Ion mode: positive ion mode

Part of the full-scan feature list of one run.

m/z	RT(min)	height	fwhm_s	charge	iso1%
114.968	0.41	9.9e0	2	-	-
102.091	0.42	5.1e0	7	-	-
145.936	0.43	2.1e1	5	-	-
140.954	0.43	2.0e0	3	-	-
154.966	0.44	4.9e0	3	-	-
135.950	0.45	8.1e0	8	-	-
223.070	0.45	5.1e0	6	-	-
186.958	0.47	2.0e1	7	-	-
126.964	0.47	6.1e0	5	-	-
159.968	0.48	9.1e0	4	-	-
114.970	0.50	9.8e0	6	-	-
145.951	0.51	1.7e1	3	-	-
303.879	0.51	4.1e0	5	-	-
118.945	0.52	8.1e0	12	-	-
236.940	0.52	6.1e0	3	-	-
128.955	0.55	3.4e1	9	1	15
130.969	0.55	3.2e1	13	-	-
406.763	0.56	2.0e0	4	-	-
135.946	0.57	8.1e0	6	-	-
303.888	0.57	6.1e0	4	-	-
105.967	0.57	2.0e0	5	-	-
117.938	0.58	1.7e1	7	-	-
144.974	0.59	3.0e0	2	-	-
105.969	0.60	2.0e0	6	-	-
107.954	0.62	5.1e0	5	-	-
142.961	0.63	1.2e1	3	-	-
113.965	0.64	4.0e1	6	-	-
128.960	0.65	2.6e1	3	-	-
146.169	0.68	3.6e1	5	-	-
412.926	0.70	4.0e1	4	-	-
123.045	0.70	2.8e1	3	-	-
110.268	0.70	2.7e1	2	-	-
755.853	0.70	2.2e1	3	-	-
583.910	0.70	1.3e1	3	-	-
555.869	0.71	3.7e1	3	-	-
445.842	0.71	3.5e1	3	-	-
525.915	0.71	2.8e1	4	-	-
411.930	0.71	2.7e1	3	-	-
496.909	0.71	2.5e1	4	-	-
475.791	0.71	2.0e1	3	-	-
